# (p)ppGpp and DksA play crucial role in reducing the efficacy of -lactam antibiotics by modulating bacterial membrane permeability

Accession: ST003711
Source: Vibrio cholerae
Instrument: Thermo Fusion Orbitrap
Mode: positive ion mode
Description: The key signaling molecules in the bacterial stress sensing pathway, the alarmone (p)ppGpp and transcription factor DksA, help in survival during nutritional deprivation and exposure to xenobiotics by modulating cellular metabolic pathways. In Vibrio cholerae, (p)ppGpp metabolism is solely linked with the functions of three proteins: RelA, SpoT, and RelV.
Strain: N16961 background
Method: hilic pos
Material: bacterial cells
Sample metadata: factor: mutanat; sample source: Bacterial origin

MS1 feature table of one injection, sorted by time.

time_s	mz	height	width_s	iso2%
116	147.0765	5.8e3	14	-
116	118.1227	5.7e3	37	-
118	360.9771	4.7e4	55	-
118	246.0973	1.8e4	30	-
118	250.9761	5.9e3	37	-
119	139.0503	3.4e4	37	-
119	163.1230	1.0e4	11	-
119	375.0169	9.0e3	16	-
119	376.0153	8.5e3	37	-
119	482.3246	8.3e3	9	-
121	728.0051	3.5e4	48	-
121	714.0295	1.3e4	42	-
121	349.5135	1.2e4	41	-
121	482.0219	1.1e4	30	-
121	720.5358	1.0e4	41	-
121	494.3242	9.7e3	7	-
121	192.1747	9.5e3	11	-
121	880.5446	9.2e3	37	-
121	567.5177	8.7e3	30	-
121	396.0459	8.5e3	25	-
121	219.2086	8.5e3	11	-
121	394.2831	6.4e3	16	-
121	311.2582	6.3e3	12	-
121	232.1737	5.9e3	23	-
121	152.0707	5.8e3	18	-
123	741.9843	2.7e4	46	-
123	518.2646	2.1e4	11	-
123	560.5280	1.8e4	32	-
123	738.9872	1.1e4	44	-
123	413.9801	9.9e3	32	-
123	455.5200	8.1e3	32	-
123	743.9821	6.9e3	41	-
123	614.5300	6.6e3	12	-
123	252.9732	6.2e3	32	-
123	611.1842	5.4e3	7	-
125	722.5329	2.7e4	44	-
125	492.2488	2.3e4	12	-
125	307.9735	1.4e4	46	-
125	411.9830	1.1e4	42	-
125	615.5283	1.0e4	42	-
125	925.0805	9.2e3	16	-
125	430.0171	7.8e3	23	-
125	559.5295	7.4e3	35	-
125	682.9909	7.1e3	12	-
125	627.9907	6.8e3	28	-
125	259.0925	5.8e3	21	-
125	313.2739	5.6e3	18	-
126	121.0397	2.2e4	34	-
126	490.2333	1.8e4	20	-
126	91.9665	1.3e4	46	-
126	661.0617	9.4e3	30	-
126	197.9728	9.1e3	44	-
126	401.5184	6.5e3	19	-
126	625.9935	6.1e3	25	-
126	369.5446	5.5e3	12	-
128	563.5235	5.1e4	42	-
128	447.0522	3.9e4	28	-
128	723.5318	3.2e4	44	-
128	367.5475	3.0e4	25	-
128	884.5382	2.7e4	41	-
128	505.0481	2.2e4	30	-
128	982.0769	2.1e4	25	-
128	882.5415	2.0e4	44	-
128	875.5719	1.9e4	25	-
128	722.0518	1.5e4	28	-
128	616.5274	1.2e4	27	-
128	877.5690	9.4e3	30	-
128	140.0819	9.3e3	16	-
128	519.9864	8.6e3	37	-
128	457.5172	7.0e3	28	-
128	351.5106	6.7e3	32	-
128	402.5168	6.2e3	25	-
130	608.0589	4.6e4	28	-
130	564.5220	4.0e4	42	-
130	420.5508	3.3e4	28	-
130	553.5573	2.8e4	30	-
130	725.5287	2.4e4	44	-
130	500.0548	2.4e4	27	-
130	551.5600	2.1e4	25	-
130	498.0580	2.0e4	27	-
130	443.0582	1.4e4	30	-
130	368.5461	1.4e4	27	-
130	525.5591	1.3e4	28	-
130	249.0704	1.3e4	30	-
130	348.5150	9.5e3	42	-
130	605.5619	9.3e3	19	-
130	730.9986	9.2e3	44	-
130	314.5443	8.8e3	21	-
130	710.5706	8.2e3	25	-
130	888.5323	7.4e3	25	-
130	403.5154	7.1e3	25	-
130	929.0747	6.8e3	16	-
130	429.0185	6.8e3	35	-
130	879.5456	6.2e3	19	-
130	608.5580	5.9e3	12	-
130	415.9772	5.7e3	37	-
132	426.2616	8.2e4	19	-
132	562.5249	4.7e4	42	-
132	311.5487	2.8e4	27	-
132	883.5399	2.4e4	44	-
